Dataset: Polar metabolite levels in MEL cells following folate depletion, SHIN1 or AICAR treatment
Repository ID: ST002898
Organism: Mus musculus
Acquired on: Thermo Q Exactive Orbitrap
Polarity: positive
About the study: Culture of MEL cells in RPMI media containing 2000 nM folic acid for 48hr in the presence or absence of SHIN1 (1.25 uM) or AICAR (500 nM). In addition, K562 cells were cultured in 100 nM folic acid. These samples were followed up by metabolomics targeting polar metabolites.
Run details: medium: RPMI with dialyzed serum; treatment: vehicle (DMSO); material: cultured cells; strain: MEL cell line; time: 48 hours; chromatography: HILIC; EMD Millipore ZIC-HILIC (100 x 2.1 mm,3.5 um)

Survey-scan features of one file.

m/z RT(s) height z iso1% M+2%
143.045 645 4.4e5 - - -
329.062 645 4.2e5 1 7 -
248.088 645 4.1e5 - - -
357.056 645 3.6e5 - - -
244.045 645 3.5e5 - - -
169.025 645 3.1e5 - - -
186.040 645 2.8e5 - - -
173.056 645 2.7e5 - - -
201.040 645 2.6e5 - - -
131.045 645 2.4e5 - - -
260.077 645 2.3e5 - - -
294.082 646 8.4e5 1 13 -
245.077 647 4.3e5 - - -
223.075 647 4.1e5 - - -
192.051 647 3.3e5 - - -
292.066 647 3.1e5 - - -
348.056 647 2.6e5 - - -
201.001 649 1.2e6 - - -
254.087 649 3.3e5 - - -
361.079 651 2.3e5 1 8 -
203.053 652 1.9e6 - - -
413.104 652 1.5e6 1 14 4
418.060 652 9.4e5 1 14 -
210.076 652 5.0e5 - - -
198.098 652 4.6e5 - - -
266.087 652 3.4e5 - - -
378.067 652 2.5e5 - - -
244.079 652 2.4e5 - - -
104.071 654 1.7e6 1 5 -
285.072 654 8.5e5 1 13 -
345.043 654 5.7e5 1 14 -
333.086 654 4.9e5 - - -
172.024 654 3.3e5 - - -
359.072 654 2.8e5 - - -
313.030 655 5.0e5 1 4 -
489.086 655 3.8e5 1 22 -
196.045 656 1.5e6 - - -
274.056 656 6.0e5 1 9 -
321.093 656 4.0e5 - - -
299.087 656 3.0e5 - - -
259.045 656 2.5e5 - - -
181.009 656 2.5e5 - - -
252.993 657 5.9e5 - - -
319.077 657 3.6e5 - - -
205.082 659 7.0e5 - - -
447.019 659 6.8e5 1 15 -
320.098 659 6.7e5 - - -
228.051 659 5.6e5 - - -
337.088 659 5.5e5 - - -
282.082 659 3.8e5 - - -
380.112 659 3.5e5 1 21 -
307.077 659 2.9e5 - - -
330.093 659 2.7e5 - - -
346.125 659 2.4e5 1 9 -
276.071 661 5.1e5 1 11 -
120.029 661 2.4e5 - - -
287.064 663 1.8e6 - - -
287.087 663 7.8e5 1 13 -
182.045 663 5.3e5 - - -
233.015 663 3.2e5 - - -
455.090 663 2.3e5 1 12 -
324.093 664 8.0e5 - - -
288.072 665 1.1e6 1 14 -
454.998 665 9.9e5 1 15 -
439.021 665 7.2e5 1 30 9
753.972 665 7.2e5 1 24 -
200.056 665 7.2e5 - - -
200.041 665 6.5e5 - - -
759.976 665 5.3e5 1 34 -
295.051 665 4.4e5 1 19 12
81.999 665 4.2e5 - - -
165.051 665 3.6e5 - - -
627.950 665 3.4e5 - - -
367.036 665 3.3e5 1 24 -
783.471 665 3.2e5 2 51 -
538.128 665 3.1e5 1 26 7
383.014 665 3.0e5 - - -
525.031 665 2.9e5 - - -
551.954 665 2.8e5 - - -
81.997 665 2.6e5 - - -
227.053 665 2.6e5 - - -
145.013 665 2.3e5 - - -
191.019 668 9.2e5 - - -
547.000 668 8.9e5 1 24 15
210.061 668 7.2e5 - - -
322.077 668 5.0e5 - - -
358.040 668 4.9e5 1 14 -
216.018 668 4.4e5 - - -
376.051 668 3.7e5 1 15 -
217.046 668 2.9e5 - - -
176.056 668 2.5e5 - - -
428.037 669 1.1e6 - - -
348.070 669 9.2e5 1 10 -
508.034 669 2.8e5 - - -
422.036 670 1.7e6 1 8 2
351.067 670 1.1e6 - - -
481.124 670 8.6e5 1 18 -
707.000 670 8.5e5 - - -
278.087 670 4.8e5 - - -
176.038 670 4.4e5 - - -
567.970 670 3.8e5 - - -
620.073 670 3.3e5 - - -
508.042 670 3.3e5 1 8 -
137.059 670 3.1e5 - - -
171.040 670 2.5e5 - - -
567.063 670 2.3e5 - - -
191.066 672 9.6e5 - - -
304.078 672 3.6e5 - - -
116.034 675 3.3e5 - - -
319.114 675 2.7e5 1 5 -
398.069 676 2.3e5 - - -
527.130 677 1.2e6 1 22 -
257.077 677 1.1e6 1 13 -
207.061 677 1.0e6 - - -
333.094 677 6.0e5 1 13 -
305.062 677 4.1e5 1 11 -
160.024 677 2.6e5 - - -
509.119 678 1.3e6 - - -
441.067 678 5.1e5 - - -
303.048 679 4.2e5 1 4 -
203.067 679 4.1e5 - - -
134.045 679 2.8e5 - - -
172.061 679 2.7e5 - - -
208.045 679 2.5e5 - - -
305.098 680 7.4e5 1 11 -
372.545 681 1.1e6 2 30 -
744.084 681 9.9e5 1 27 -
261.037 681 5.7e5 - - -
619.949 681 3.0e5 - - -
329.098 681 2.6e5 - - -
289.114 681 2.5e5 - - -
364.129 681 2.5e5 - - -
278.064 681 2.4e5 - - -
510.123 681 2.4e5 - - -
123.055 684 1.2e6 - - -
177.087 684 1.2e6 - - -
199.108 684 4.7e5 - - -
283.019 684 3.1e5 - - -
225.016 684 3.0e5 - - -
243.072 684 2.7e5 - - -
127.039 684 2.3e5 - - -
362.120 685 9.1e5 1 14 10
447.019 686 1.3e6 - - -
410.086 686 8.0e5 1 17 -
449.078 686 6.9e5 1 14 -
431.103 686 5.4e5 1 12 10
144.066 686 4.7e5 - - -
330.093 686 4.4e5 1 18 -
434.106 686 2.8e5 - - -
140.995 686 2.4e5 - - -
187.000 688 7.9e5 - - -
354.602 689 4.7e5 1 4 -
191.103 691 7.6e5 - - -
277.103 691 4.9e5 1 12 -
468.092 691 4.3e5 1 17 -
157.025 691 4.0e5 - - -
271.056 691 2.9e5 - - -
205.082 691 2.9e5 - - -
245.077 691 2.4e5 - - -
317.098 693 1.4e6 1 13 -
552.114 693 6.6e5 1 19 -
290.146 693 5.5e5 1 9 -
462.993 693 4.8e5 - - -
484.277 693 3.9e5 1 27 -
446.023 693 3.1e5 - - -
172.116 693 2.8e5 - - -
404.026 694 3.6e5 1 7 -
263.088 695 8.4e5 1 9 -
394.092 695 8.1e5 1 17 -
330.030 695 5.3e5 - - -
291.082 695 3.2e5 1 19 -
437.098 696 7.8e5 1 14 -
180.087 697 8.5e5 - - -
252.993 697 7.2e5 - - -
537.100 697 6.3e5 2 40 -
181.009 697 6.2e5 - - -
361.088 697 4.9e5 1 12 -
301.067 697 3.9e5 - - -
332.061 697 2.9e5 - - -
482.998 697 2.8e5 - - -
351.067 701 8.4e5 - - -
323.069 704 1.3e6 2 25 -
362.063 704 1.0e6 1 15 -
645.132 704 5.6e5 1 27 13
162.076 704 5.4e5 - - -
308.109 704 4.4e5 1 11 -
320.589 704 2.6e5 - - -
279.082 704 2.3e5 - - -
344.109 706 9.5e5 1 15 -
267.119 706 2.5e5 1 4 -
262.051 707 9.3e5 1 5 -
156.077 707 4.4e5 - - -
172.024 707 3.7e5 - - -
194.118 707 3.4e5 - - -
165.088 707 2.5e5 - - -
238.038 709 3.5e5 - - -
373.104 711 7.0e5 2 27 -
467.997 711 3.5e5 - - -
285.072 711 3.1e5 - - -
489.966 711 2.2e5 1 29 17
358.099 712 3.9e5 2 36 -
123.041 714 1.0e6 1 18 16
454.097 714 3.5e5 1 16 -
746.099 714 2.4e5 - - -
277.103 716 1.5e6 1 12 -
484.117 716 9.3e5 1 19 8
146.165 716 9.1e5 - - -
311.084 716 8.9e5 2 24 -
195.025 716 8.8e5 - - -
590.090 716 3.9e5 1 24 -
618.165 716 3.7e5 - - -
259.092 716 3.4e5 1 15 -
84.044 716 3.2e5 - - -
275.567 716 2.9e5 - - -
309.586 718 4.5e5 - - -
657.124 718 3.5e5 - - -
641.152 718 3.5e5 1 29 -
307.069 718 3.5e5 - - -
346.072 718 3.5e5 - - -
651.112 718 2.7e5 - - -
568.138 718 2.5e5 - - -
298.570 718 2.4e5 - - -
245.077 723 5.4e5 - - -
188.116 723 4.8e5 - - -
375.224 723 2.8e5 1 14 -
556.138 723 2.7e5 - - -
263.088 724 1.5e6 1 11 -
278.573 724 4.0e5 2 19 -
321.093 724 3.5e5 1 16 -
249.072 725 9.4e5 - - -
380.076 725 4.2e5 1 22 -
347.109 725 3.6e5 - - -
352.088 725 2.5e5 - - -
331.077 726 4.3e5 1 11 -
499.004 726 3.4e5 1 7 -
201.040 727 5.0e5 - - -
528.926 727 2.8e5 - - -
524.956 729 7.4e5 1 21 14
338.065 730 2.0e6 1 13 5
523.973 730 1.3e6 1 21 8
276.196 730 9.7e5 1 21 -
444.032 730 6.7e5 - - -
436.102 730 6.6e5 1 17 -
194.085 730 6.3e5 1 11 -
320.054 730 6.2e5 1 13 -
113.071 730 5.7e5 - - -
185.092 730 5.0e5 - - -
279.159 730 4.2e5 - - -
243.026 730 2.5e5 - - -
190.035 730 2.4e5 - - -
310.201 730 2.3e5 - - -
139.018 730 2.2e5 - - -
547.973 731 1.9e6 1 26 15
338.342 731 1.6e6 1 24 -
364.099 731 3.9e5 1 15 -
193.035 732 6.8e5 - - -
147.029 732 4.4e5 - - -
139.003 732 4.4e5 - - -
129.018 732 3.2e5 - - -
97.991 732 2.6e5 - - -
366.067 732 2.3e5 - - -
441.099 732 2.3e5 - - -
310.009 733 2.5e5 - - -
297.057 734 9.6e5 1 18 16
256.030 734 9.2e5 1 12 16
362.072 734 4.5e5 1 14 -
175.024 734 3.8e5 - - -
362.985 735 4.3e5 1 10 -
230.990 737 6.3e5 - - -
274.041 737 3.9e5 1 15 14
369.250 741 6.2e5 - - -
185.129 741 3.4e5 - - -
116.071 744 1.5e6 1 6 -
133.097 744 9.3e5 - - -
115.087 744 3.9e5 - - -
606.086 746 3.3e5 - - -
378.058 747 4.6e5 1 14 2
112.051 748 7.8e5 - - -
546.989 748 3.6e5 1 18 10
189.135 748 3.6e5 - - -
522.989 749 3.0e5 1 18 -
527.942 749 2.8e5 1 26 14
301.067 751 3.6e5 1 12 -
112.051 753 9.5e5 - - -
202.647 753 8.6e5 2 24 -
179.129 753 4.7e5 2 19 -
357.250 755 8.1e5 - - -
392.083 758 2.0e6 1 16 -
234.077 758 1.2e6 - - -
144.102 758 5.9e5 - - -
414.065 758 5.8e5 1 16 2
229.118 758 2.4e5 - - -
410.093 759 2.3e5 1 21 -
161.129 760 1.9e6 1 7 -
104.071 760 1.6e6 1 5 -
255.098 760 5.1e5 1 13 -
156.077 762 4.9e5 - - -
261.121 767 2.7e5 1 14 -
165.088 767 2.6e5 - - -
354.060 768 2.9e5 1 9 -
243.158 769 3.0e5 - - -
129.139 772 2.9e5 - - -
328.057 774 1.6e6 1 12 5
177.033 774 5.0e5 - - -
231.044 774 2.4e5 - - -
344.031 774 2.4e5 1 10 5
177.087 781 8.5e5 1 6 -
250.038 785 7.7e5 1 9 -
467.108 787 1.5e6 1 19 3
563.979 788 1.4e6 1 22 13
545.966 788 7.8e5 - - -
586.995 788 3.6e5 1 25 19
562.995 788 2.6e5 - - -
289.140 790 4.7e5 - - -
152.057 791 3.6e5 - - -
182.079 791 3.1e5 - - -
250.051 794 2.5e5 - - -
455.081 796 1.0e6 1 16 3
258.110 800 1.2e6 1 10 -
113.071 800 5.1e5 - - -
130.086 805 4.9e5 - - -
659.903 805 3.4e5 - - -
147.113 806 1.0e6 1 7 -
90.095 806 6.2e5 - - -
216.632 806 6.0e5 - - -
366.215 807 2.8e5 1 5 3
154.124 808 7.9e5 - - -
136.100 808 3.0e5 - - -
258.110 808 4.7e5 - - -
714.476 809 3.5e5 - - -
135.088 812 4.6e5 - - -
659.748 812 3.4e5 - - -
612.767 812 2.6e5 - - -
714.560 814 5.5e5 - - -
104.071 815 1.1e6 1 4 -
779.429 815 3.6e5 - - -
779.611 815 3.4e5 - - -
714.978 815 3.4e5 - - -
659.980 815 3.3e5 - - -
175.110 820 4.5e5 - - -
130.098 821 1.2e6 - - -
779.702 823 2.4e5 - - -
659.826 824 4.2e5 - - -
714.978 824 3.3e5 - - -
175.111 826 9.4e5 - - -
779.519 826 3.8e5 - - -
154.045 826 3.4e5 - - -
659.671 827 4.5e5 - - -
659.981 827 3.1e5 - - -
70.065 829 6.0e5 - - -
714.894 829 5.0e5 - - -
659.902 829 4.0e5 - - -
175.056 829 3.6e5 - - -
175.132 829 2.8e5 - - -
245.234 829 2.6e5 - - -
714.727 830 8.5e5 - - -
175.106 830 3.5e5 - - -
715.061 830 2.5e5 - - -
112.087 831 1.2e6 - - -
203.223 831 4.3e5 - - -
714.476 831 4.3e5 - - -
173.104 831 3.6e5 - - -
116.071 833 9.5e5 - - -
174.088 833 5.6e5 - - -
245.113 833 3.1e5 - - -
197.101 834 1.4e6 1 7 -
219.083 834 6.1e5 - - -
184.130 834 5.7e5 - - -
371.213 834 3.7e5 - - -
207.109 834 2.6e5 - - -
185.119 834 2.3e5 - - -
386.207 835 1.3e6 - - -
158.093 836 1.3e6 - - -
714.643 836 8.1e5 - - -
146.093 836 2.9e5 - - -
219.109 836 2.9e5 - - -
238.115 836 2.5e5 - - -
349.231 836 5.1e5 1 15 -
184.124 837 1.7e6 - - -
175.113 837 1.0e6 - - -
136.103 837 6.0e5 - - -
129.114 837 5.8e5 - - -
131.101 837 3.1e5 - - -
396.215 837 2.7e5 1 5 -
120.095 837 2.4e5 - - -
138.106 839 1.2e6 - - -
157.109 839 2.6e5 - - -
175.128 840 1.1e6 - - -
714.809 840 7.0e5 - - -
270.148 840 2.3e5 - - -
145.109 842 5.3e5 - - -
287.244 849 1.4e6 1 14 -
175.129 852 4.6e5 - - -
175.112 854 3.6e5 - - -
175.127 857 3.1e5 - - -
156.077 871 2.9e5 - - -
252.163 877 4.2e5 - - -
136.062 880 7.3e5 - - -
148.061 880 5.7e5 - - -
159.169 882 2.7e5 - - -
